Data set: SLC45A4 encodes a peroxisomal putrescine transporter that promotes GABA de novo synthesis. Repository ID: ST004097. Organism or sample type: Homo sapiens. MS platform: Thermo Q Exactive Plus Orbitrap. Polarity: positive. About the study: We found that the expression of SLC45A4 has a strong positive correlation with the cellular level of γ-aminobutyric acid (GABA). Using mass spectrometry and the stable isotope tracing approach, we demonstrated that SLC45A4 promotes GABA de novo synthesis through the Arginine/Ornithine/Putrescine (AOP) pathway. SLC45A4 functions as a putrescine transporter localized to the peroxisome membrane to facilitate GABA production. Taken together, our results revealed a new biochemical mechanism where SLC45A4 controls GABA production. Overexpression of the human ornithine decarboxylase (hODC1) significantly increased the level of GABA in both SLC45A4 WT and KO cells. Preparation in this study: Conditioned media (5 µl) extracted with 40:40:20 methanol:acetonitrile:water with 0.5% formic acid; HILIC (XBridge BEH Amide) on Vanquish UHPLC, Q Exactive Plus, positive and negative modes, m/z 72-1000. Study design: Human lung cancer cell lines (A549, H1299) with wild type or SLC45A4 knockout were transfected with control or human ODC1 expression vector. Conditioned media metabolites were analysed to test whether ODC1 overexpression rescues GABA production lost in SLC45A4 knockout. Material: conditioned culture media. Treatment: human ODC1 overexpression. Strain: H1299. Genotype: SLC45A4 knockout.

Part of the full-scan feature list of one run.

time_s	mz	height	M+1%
370	867.482	2.3e5	-
370	871.951	1.9e5	-
370	520.483	1.8e5	-
370	162.951	1.6e5	-
370	604.955	1.4e5	-
370	607.961	1.3e5	-
370	580.994	1.2e5	-
370	92.038	1.0e5	-
370	87.045	1.0e5	-
371	926.026	3.2e5	44
371	756.459	2.9e5	-
371	272.006	2.6e5	-
371	229.025	2.0e5	-
371	845.024	1.9e5	-
371	984.924	1.9e5	-
371	832.899	1.9e5	-
371	222.071	1.8e5	-
371	912.954	1.8e5	-
371	638.514	1.8e5	-
371	686.926	1.7e5	-
371	914.902	1.7e5	-
371	556.010	1.4e5	-
371	432.717	1.4e5	-
371	896.002	1.4e5	-
371	745.614	1.3e5	-
371	206.040	1.2e5	-
371	555.000	1.2e5	-
371	736.969	3.1e5	-
371	527.993	3.0e5	-
371	911.007	3.0e5	-
371	972.944	2.7e5	-
371	763.022	2.7e5	-
371	187.045	2.3e5	-
371	686.436	2.2e5	-
371	189.970	2.2e5	-
371	900.974	1.9e5	-
371	727.438	1.8e5	-
371	419.970	1.7e5	-
371	855.001	1.6e5	-
371	708.450	1.3e5	-
371	907.981	3.2e5	74
371	666.001	2.8e5	-
371	705.956	2.3e5	-
371	672.006	1.8e5	-
371	246.951	1.6e5	-
371	104.009	1.4e5	-
371	166.017	1.0e5	-
372	551.939	3.0e5	-
372	838.462	3.0e5	-
372	809.442	2.7e5	-
372	660.964	2.7e5	-
372	498.990	2.5e5	-
372	404.973	1.9e5	-
372	564.982	1.8e5	-
372	266.893	1.7e5	-
372	600.019	1.6e5	-
372	469.449	1.6e5	-
372	645.435	1.3e5	-
372	797.961	1.2e5	-
372	941.975	1.2e5	-
372	869.961	1.2e5	-
372	74.937	1.1e5	-
372	433.292	1.0e5	-
372	861.920	2.6e5	-
372	568.994	2.4e5	-
372	436.013	1.9e5	-
372	949.486	1.6e5	-
372	528.962	1.3e5	-
372	444.985	1.0e5	-
372	656.914	2.2e5	-
372	492.908	1.9e5	-
372	920.464	1.9e5	-
372	989.984	1.8e5	-
372	719.928	1.7e5	-
372	435.988	1.5e5	-
372	190.003	1.1e5	-
372	146.075	8.8e4	-
372	329.007	3.2e5	-
372	533.909	2.3e5	-
372	707.946	2.2e5	-
372	377.946	2.1e5	-
372	350.792	2.0e5	-
372	806.990	1.9e5	-
372	518.990	1.9e5	-
372	474.001	1.4e5	-
372	148.023	1.3e5	-
372	584.976	1.2e5	-
372	794.923	1.1e5	-
373	931.943	2.9e5	59
373	551.452	2.7e5	-
373	461.995	2.4e5	-
373	502.941	1.9e5	-
373	872.918	1.5e5	-
373	532.952	1.9e5	-
373	788.936	3.0e5	-
373	646.912	2.6e5	-
373	750.896	2.2e5	-
373	615.912	1.9e5	-
373	645.938	1.4e5	-
374	130.958	2.2e5	-
374	599.993	2.1e5	-
374	351.214	1.8e5	-
374	284.994	1.7e5	-
374	440.949	1.6e5	-
374	304.074	1.4e5	-
374	169.980	1.2e5	-
374	697.915	2.5e5	-
374	728.915	2.4e5	-
374	271.981	2.3e5	-
374	317.209	1.5e5	-
374	147.016	1.3e5	-
374	403.953	9.5e4	-
374	779.918	2.1e5	-
374	244.910	1.9e5	-
374	790.915	1.6e5	-
374	259.115	1.4e5	-
374	299.009	1.4e5	-
374	481.917	1.1e5	-
374	321.981	1.0e5	-
374	696.957	1.0e5	-
374	690.968	9.7e4	-
375	574.911	2.1e5	-
375	411.010	2.1e5	-
375	832.898	1.8e5	-
375	186.911	1.8e5	-
375	268.853	1.4e5	-
375	586.891	2.0e5	-
375	626.910	1.8e5	-
375	954.920	1.2e5	-
375	446.956	2.8e5	-
375	674.943	1.9e5	-
375	469.936	1.6e5	-
376	277.089	2.1e5	-
376	599.854	1.8e5	-
376	156.042	1.5e5	-
376	191.115	1.3e5	-
376	360.924	1.1e5	-
376	228.121	1.0e5	-
376	632.928	1.0e5	-
376	366.950	9.2e4	-
376	215.986	2.9e5	-
376	393.297	2.7e5	-
376	602.949	2.1e5	-
376	189.074	1.6e5	-
376	682.972	1.5e5	-
376	874.896	1.1e5	-
376	487.189	9.5e4	-
376	710.891	9.4e4	-
376	271.115	9.0e4	-
376	708.913	1.7e5	-
376	482.906	1.5e5	-
376	438.917	1.5e5	-
376	263.985	1.3e5	-
376	519.969	1.2e5	-
376	363.961	1.1e5	-
376	608.936	1.1e5	-
376	295.934	1.1e5	-
376	329.168	8.9e4	-
376	269.136	2.6e5	-
376	321.950	1.9e5	-
376	628.888	1.6e5	-
376	285.142	1.4e5	-
376	281.957	1.2e5	-
376	668.893	1.1e5	-
376	287.147	1.1e5	-
376	201.110	1.0e5	-
377	522.925	2.7e5	-
377	564.910	2.1e5	-
377	233.100	1.9e5	-
377	172.058	1.7e5	-
377	385.210	1.2e5	-
377	399.178	1.2e5	-
377	308.933	6.9e4	-
377	338.108	1.6e5	-
377	177.038	1.4e5	-
377	237.968	1.2e5	-
377	286.126	1.2e5	-
377	792.893	9.1e4	-
377	501.974	8.0e4	-
377	566.889	7.9e4	-
377	306.160	7.6e4	-
377	177.135	2.6e5	-
377	268.856	2.0e5	-
377	242.100	1.2e5	-
377	231.120	8.9e4	-
377	466.981	7.0e4	-
377	405.186	6.7e4	-
377	180.087	6.4e4	-
377	509.293	5.4e4	-
378	186.916	2.3e5	-
378	245.136	1.4e5	-
378	484.886	1.3e5	-
378	648.892	1.1e5	-
378	336.963	8.0e4	-
378	730.894	7.3e4	-
378	171.063	3.1e5	-
378	462.904	2.4e5	-
378	544.907	2.3e5	-
378	524.904	2.1e5	-
378	400.904	2.1e5	-
